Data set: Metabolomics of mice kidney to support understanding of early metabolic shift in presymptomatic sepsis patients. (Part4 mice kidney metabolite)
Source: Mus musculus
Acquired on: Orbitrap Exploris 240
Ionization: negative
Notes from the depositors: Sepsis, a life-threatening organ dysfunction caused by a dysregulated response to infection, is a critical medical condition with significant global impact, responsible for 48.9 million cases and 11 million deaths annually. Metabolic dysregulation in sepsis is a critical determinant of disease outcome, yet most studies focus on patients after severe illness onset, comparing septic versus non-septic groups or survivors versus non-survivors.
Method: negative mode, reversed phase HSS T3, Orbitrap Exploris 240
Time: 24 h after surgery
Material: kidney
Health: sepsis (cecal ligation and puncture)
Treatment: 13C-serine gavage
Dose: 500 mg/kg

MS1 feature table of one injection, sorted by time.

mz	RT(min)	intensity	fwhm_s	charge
349.829	0.04	4.4e4	14	-
243.890	0.10	4.4e4	13	-
219.845	0.12	2.1e5	15	-
224.895	0.12	7.5e4	15	-
328.894	0.12	6.1e4	11	-
221.842	0.13	1.5e5	14	-
159.897	0.15	5.8e4	13	-
234.924	0.15	5.6e4	13	-
213.915	0.16	1.5e5	17	-
265.851	0.16	4.6e4	14	-
148.879	0.17	9.5e4	12	-
255.822	0.17	6.5e4	12	-
257.819	0.17	5.6e4	13	-
203.844	0.17	4.4e4	10	-
161.850	0.18	2.4e5	12	-
163.847	0.18	2.3e5	13	-
197.808	0.18	1.2e5	11	-
195.811	0.18	1.2e5	10	-
143.935	0.18	9.5e4	3	-
165.844	0.18	7.4e4	12	-
199.805	0.18	6.8e4	10	-
230.843	0.18	4.9e4	13	-
129.867	0.19	1.5e5	13	-
123.878	0.19	9.3e4	13	-
228.846	0.19	7.2e4	13	-
157.863	0.19	5.8e4	11	-
167.928	0.21	2.8e5	16	-
219.863	0.21	1.6e5	13	-
91.912	0.21	1.1e5	13	-
143.884	0.21	9.1e4	13	-
136.902	0.21	4.8e4	56	-
187.874	0.22	1.9e5	12	-
189.870	0.22	1.3e5	12	-
145.881	0.22	5.8e4	14	-
184.957	0.22	5.8e4	20	-
242.887	0.22	5.2e4	13	-
213.873	0.23	9.3e4	12	-
238.875	0.23	8.0e4	14	-
133.907	0.24	1.3e5	55	-
252.916	0.24	7.0e4	12	1
150.983	0.24	6.9e4	24	-
233.931	0.25	1.6e5	54	-
158.908	0.25	5.5e4	16	-
123.902	0.26	1.7e5	54	-
143.935	0.26	1.6e5	52	-
125.899	0.26	6.3e4	10	-
103.920	0.26	5.5e4	52	-
122.894	0.26	5.4e4	11	-
117.936	0.26	5.0e4	46	-
151.897	0.28	4.4e4	9	-
152.979	0.29	1.2e5	17	-
178.880	0.29	7.1e4	22	-
188.941	0.29	5.4e4	30	-
147.942	0.29	4.6e4	10	-
343.870	0.29	4.4e4	14	-
98.907	0.30	2.8e5	11	-
656.715	0.30	2.5e5	12	1
494.790	0.30	1.4e5	11	1
453.786	0.30	9.8e4	45	1
199.936	0.30	7.4e4	36	-
654.720	0.30	7.1e4	9	1
138.860	0.30	6.6e4	18	-
330.887	0.30	6.1e4	9	-
121.913	0.30	6.1e4	12	-
159.887	0.30	5.3e4	17	-
342.871	0.30	4.6e4	14	-
509.797	0.30	4.6e4	10	-
562.728	0.30	4.6e4	9	-
203.906	0.30	4.3e4	14	-
511.793	0.31	2.5e5	11	1
348.859	0.31	2.3e5	46	-
465.787	0.31	2.3e5	18	1
307.856	0.31	2.2e5	45	-
461.795	0.31	1.5e5	38	-
326.830	0.31	1.5e5	11	-
102.934	0.31	1.2e5	41	-
197.940	0.31	1.0e5	38	-
274.859	0.31	9.2e4	45	-
498.784	0.31	8.7e4	16	1
257.914	0.31	8.5e4	21	-
554.720	0.31	8.1e4	8	1
611.717	0.31	7.9e4	10	-
346.865	0.31	5.9e4	47	-
298.835	0.31	5.6e4	8	-
263.866	0.31	5.5e4	17	-
484.789	0.31	4.4e4	16	1
340.854	0.31	4.3e4	10	-
170.941	0.32	3.0e5	52	-
180.900	0.32	2.6e5	23	-
344.866	0.32	2.6e5	16	-
136.910	0.32	2.0e5	14	-
144.943	0.32	1.5e5	13	-
308.864	0.32	1.4e5	9	-
196.941	0.32	1.3e5	35	-
100.905	0.32	1.1e5	9	-
362.875	0.32	1.0e5	9	1
182.897	0.32	9.1e4	16	-
188.933	0.32	7.5e4	15	-
334.864	0.32	7.4e4	6	-
210.884	0.32	7.3e4	16	-
482.790	0.32	7.1e4	9	-
316.870	0.32	6.8e4	4	1
138.907	0.32	6.7e4	9	-
262.858	0.32	6.0e4	9	-
335.862	0.32	5.4e4	11	-
270.866	0.32	5.3e4	13	-
321.872	0.32	5.2e4	7	-
189.932	0.32	5.1e4	15	-
207.919	0.32	5.1e4	11	-
339.838	0.32	4.5e4	10	-
163.929	0.32	4.4e4	11	-
157.931	0.32	4.4e4	15	-
154.947	0.33	1.7e5	38	-
349.868	0.33	1.0e5	8	-
232.931	0.33	7.1e4	24	-
328.827	0.33	5.6e4	10	-
100.904	0.33	5.3e4	6	-
100.953	0.33	5.0e4	12	-
197.890	0.33	4.9e4	20	-
104.929	0.33	4.7e4	41	-
92.920	0.33	4.6e4	18	-
161.926	0.35	4.8e4	43	-
309.856	0.35	4.3e4	46	-
416.797	0.36	8.2e4	17	1
500.784	0.36	5.0e4	13	-
334.838	0.37	1.1e5	16	-
159.869	0.37	1.0e5	22	-
148.919	0.37	7.0e4	43	-
142.947	0.37	6.1e4	29	-
153.900	0.37	4.3e4	11	-
230.766	0.38	5.8e4	17	-
232.764	0.40	9.6e4	18	-
234.761	0.40	8.9e4	17	-
212.882	0.43	4.8e4	38	-
200.933	0.44	7.7e4	41	-
116.929	0.52	2.1e5	10	-
463.794	0.53	1.1e5	46	-
315.864	0.53	9.7e4	47	-
155.910	0.54	6.0e4	42	-
169.907	0.64	6.5e4	53	-
352.853	0.68	7.4e4	50	-
223.902	0.69	1.2e5	55	-
199.899	0.70	2.0e5	55	-
171.879	0.70	4.8e4	30	-
122.894	0.70	4.6e4	37	-
141.913	0.76	4.4e4	42	-
163.847	0.77	1.9e5	32	-
187.874	0.77	1.8e5	36	-
219.863	0.77	1.7e5	36	-
129.867	0.77	1.4e5	35	-
189.871	0.77	1.3e5	37	-
213.873	0.77	9.7e4	35	-
148.879	0.77	9.0e4	35	-
145.881	0.77	5.5e4	36	-
157.863	0.77	4.7e4	35	-
85.947	0.77	4.6e4	24	-
240.872	0.77	4.4e4	30	-
226.900	0.79	6.6e4	38	-
87.925	0.79	4.4e4	53	-
248.904	0.83	8.6e4	41	-
116.929	0.85	2.2e5	21	-
143.884	0.85	8.4e4	35	-
220.909	0.86	6.0e4	39	-
173.926	0.87	5.9e4	26	-
210.879	0.87	5.1e4	23	-
153.913	0.88	1.8e5	55	-
238.875	0.88	1.1e5	34	-
123.878	0.88	9.6e4	35	-
293.885	0.88	8.8e4	22	-
265.890	0.88	7.3e4	29	-
228.846	0.88	6.0e4	32	-
242.888	0.88	5.4e4	36	-
275.919	0.89	7.7e4	33	-
215.926	0.91	5.1e4	6	-
126.881	0.92	1.6e5	8	-
170.871	0.92	1.5e5	8	-
128.878	0.92	1.2e5	5	-
172.868	0.92	1.0e5	8	-
183.848	0.92	6.8e4	6	-
197.890	0.92	5.9e4	6	-
153.900	0.92	5.7e4	5	-
248.887	0.92	5.2e4	5	-
229.874	0.93	2.3e5	59	-
162.839	0.94	2.2e5	7	-
164.836	0.94	7.6e4	7	-
257.819	0.94	5.2e4	31	-
189.858	0.94	4.8e4	6	-
185.845	0.94	4.4e4	8	-
160.842	0.95	2.4e5	7	-
187.861	0.95	7.6e4	5	-
255.822	0.95	5.4e4	33	-
230.843	0.95	4.5e4	27	-
238.858	0.95	4.3e4	6	-
197.808	0.96	8.0e4	21	-
195.811	0.96	6.6e4	30	-
165.844	0.96	6.1e4	32	-
161.850	0.97	1.8e5	32	-
283.856	0.97	5.1e4	24	-
246.965	0.99	6.5e4	13	-
210.950	0.99	4.9e4	8	-
134.988	1.00	1.8e5	33	-
163.941	1.01	2.7e5	53	-
320.886	1.01	1.9e5	4	-
294.880	1.01	1.4e5	4	1
297.877	1.01	5.6e4	3	-
304.909	1.02	3.3e5	4	1
402.917	1.02	2.8e5	3	1
302.874	1.02	2.5e5	3	1
418.894	1.02	2.0e5	3	1
131.984	1.02	1.8e5	3	1
434.867	1.02	1.5e5	4	1
306.869	1.02	1.4e5	3	-
178.949	1.02	1.4e5	3	-
312.903	1.02	1.4e5	3	-
275.906	1.02	1.0e5	4	-
386.939	1.02	9.9e4	3	-
532.875	1.02	9.9e4	3	-
325.881	1.02	9.2e4	3	-
548.850	1.02	8.9e4	3	1
307.907	1.02	7.8e4	3	-
144.904	1.02	7.3e4	4	-
289.949	1.02	7.0e4	4	1
303.913	1.02	6.9e4	29	-
110.943	1.02	6.7e4	4	-
340.946	1.02	6.6e4	3	-
276.876	1.02	6.6e4	3	-
154.933	1.02	6.4e4	4	-
149.937	1.02	6.3e4	3	-
116.986	1.02	6.3e4	3	-
205.936	1.02	6.1e4	50	-
516.897	1.02	6.1e4	3	-
274.879	1.02	6.0e4	3	-
115.990	1.02	5.5e4	3	-
317.887	1.02	5.4e4	4	1
327.877	1.02	5.4e4	3	-
102.989	1.02	5.1e4	4	-
188.894	1.02	5.1e4	4	-
518.896	1.02	4.5e4	3	-
316.898	1.02	4.5e4	2	-
564.826	1.02	4.5e4	3	-
190.891	1.02	4.4e4	4	-
388.937	1.02	4.4e4	3	-
260.919	1.02	4.3e4	4	-
136.872	1.03	2.4e5	4	-
134.875	1.03	1.8e5	4	-
180.862	1.03	1.1e5	4	-
178.865	1.03	9.2e4	4	-
138.869	1.03	6.0e4	4	-
182.860	1.03	5.0e4	4	-
450.843	1.03	4.7e4	4	-
140.868	1.03	4.4e4	4	-
170.833	1.04	3.1e5	3	-
179.936	1.04	2.0e5	52	-
129.936	1.04	1.9e5	6	-
168.836	1.04	1.9e5	4	-
172.830	1.04	1.7e5	3	-
304.151	1.04	7.5e4	3	-
85.947	1.04	6.2e4	6	-
161.093	1.06	2.2e5	3	-
116.929	1.06	2.1e5	25	-
625.187	1.06	2.0e5	3	-
229.081	1.07	9.8e4	3	-
226.966	1.07	9.7e4	3	-
242.943	1.07	7.1e4	5	-
259.022	1.07	7.1e4	3	-
241.059	1.07	7.0e4	3	-
145.098	1.08	3.0e5	3	-
326.903	1.08	1.2e5	3	-
323.146	1.08	6.7e4	3	-
192.929	1.08	5.6e4	3	-
198.918	1.09	2.9e5	3	-
176.936	1.09	2.5e5	4	-
232.903	1.09	1.9e5	3	-
159.869	1.09	1.5e5	3	-
194.947	1.09	1.2e5	3	-
258.916	1.09	1.2e5	3	-
132.946	1.11	2.6e5	2	-
258.039	1.11	1.6e5	3	-
136.918	1.11	8.2e4	3	-
243.966	1.12	3.0e5	2	-
120.012	1.12	2.6e5	3	-
191.995	1.12	2.6e5	3	-
153.869	1.12	1.7e5	3	-
201.071	1.12	1.6e5	3	-
203.087	1.12	1.2e5	3	-
138.860	1.12	1.1e5	7	-
203.074	1.12	1.0e5	3	-
177.845	1.12	9.3e4	4	-
88.040	1.13	2.8e5	4	-
127.870	1.13	2.7e5	5	-
113.036	1.13	1.9e5	3	-
79.958	1.13	1.7e5	3	-
257.982	1.13	1.7e5	3	-
165.844	1.13	1.6e5	3	-
115.004	1.13	1.6e5	3	-
221.984	1.13	1.6e5	3	-
101.024	1.13	1.5e5	5	-
307.151	1.13	1.5e5	3	-
179.842	1.13	9.6e4	5	-
126.881	1.13	6.2e4	6	-
131.035	1.14	3.5e5	3	-
103.004	1.14	2.6e5	3	-
318.050	1.14	2.3e5	3	-
176.817	1.14	2.3e5	3	-
175.025	1.14	1.7e5	3	-
217.866	1.14	1.5e5	6	-
180.813	1.14	1.5e5	3	-
72.993	1.14	1.0e5	3	-
114.020	1.14	8.2e4	4	-
216.135	1.14	5.6e4	5	-
257.819	1.16	2.1e5	4	-
255.822	1.16	2.0e5	3	-
133.014	1.16	1.8e5	7	-
168.981	1.16	1.8e5	2	-
214.049	1.16	1.8e5	3	-
191.067	1.16	1.5e5	3	-
205.035	1.16	1.2e5	8	-
210.910	1.16	1.0e5	3	-
158.931	1.16	9.7e4	7	-
144.952	1.16	7.0e4	7	-
85.030	1.16	7.0e4	3	-
200.881	1.16	6.6e4	3	-
142.944	1.17	2.8e5	3	-
129.936	1.17	2.6e5	7	-
215.869	1.17	2.0e5	6	-
177.913	1.17	1.2e5	6	-
221.903	1.17	1.2e5	4	-
229.012	1.17	1.1e5	4	-
183.849	1.17	1.1e5	3	-
218.078	1.17	9.5e4	3	-
233.971	1.17	8.8e4	3	-
85.947	1.17	8.4e4	7	-
221.926	1.17	5.6e4	3	-
122.976	1.17	5.5e4	3	-
223.900	1.17	5.1e4	3	-
142.937	1.17	4.8e4	6	-
159.947	1.17	4.6e4	4	-
113.942	1.17	4.6e4	7	-
170.833	1.18	2.6e5	5	-
196.029	1.18	1.5e5	3	-
172.830	1.18	1.5e5	3	-
168.836	1.18	1.5e5	3	-
299.919	1.18	9.7e4	4	-
236.078	1.18	7.8e4	3	-
161.057	1.18	6.0e4	3	-
219.845	1.18	5.4e4	3	-
274.974	1.18	5.4e4	3	-
177.041	1.19	2.7e5	3	-
141.868	1.19	1.8e5	3	-
248.922	1.19	1.6e5	3	-
185.845	1.19	9.0e4	3	-
307.115	1.19	8.6e4	3	-
198.061	1.19	7.8e4	3	-
225.897	1.19	7.7e4	3	-
135.902	1.19	6.9e4	7	-
396.115	1.19	6.8e4	2	-
127.051	1.19	6.7e4	3	-
289.974	1.19	6.6e4	3	-
258.979	1.20	2.8e5	3	-
124.991	1.20	2.1e5	5	-
217.976	1.20	6.8e4	2	-
159.030	1.20	6.2e4	3	-
156.078	1.21	1.5e5	3	-
202.084	1.21	1.3e5	3	-
91.004	1.21	1.2e5	4	-
129.019	1.21	9.8e4	7	-
293.049	1.21	8.8e4	5	-
399.095	1.21	7.5e4	3	-
171.041	1.21	7.3e4	3	-
237.939	1.21	5.3e4	3	-
286.974	1.22	2.5e5	3	-
302.101	1.22	2.5e5	3	-
189.052	1.22	2.4e5	3	-
235.942	1.22	1.5e5	4	-
242.080	1.22	1.4e5	3	-
367.105	1.22	9.6e4	3	-
353.090	1.22	8.9e4	2	-
147.043	1.22	7.1e4	3	-
150.071	1.22	5.7e4	3	-
200.973	1.22	5.2e4	4	-
203.087	1.22	5.0e4	7	-
168.028	1.22	4.7e4	4	-
245.971	1.23	2.8e5	4	-
207.068	1.23	2.7e5	3	-
347.018	1.23	2.4e5	3	-
354.109	1.23	2.2e5	3	-
315.081	1.23	1.8e5	3	-
323.079	1.23	1.5e5	3	-
300.040	1.23	1.4e5	3	-
346.010	1.23	1.2e5	3	-
279.089	1.23	1.1e5	3	-
379.122	1.23	1.0e5	3	-
246.073	1.23	9.8e4	3	-
253.050	1.23	9.2e4	3	-
259.105	1.23	7.1e4	4	-
253.979	1.23	5.5e4	3	-
152.996	1.23	5.4e4	3	-
232.094	1.24	1.9e5	4	-
229.047	1.24	1.0e5	3	-
328.125	1.24	6.0e4	3	-
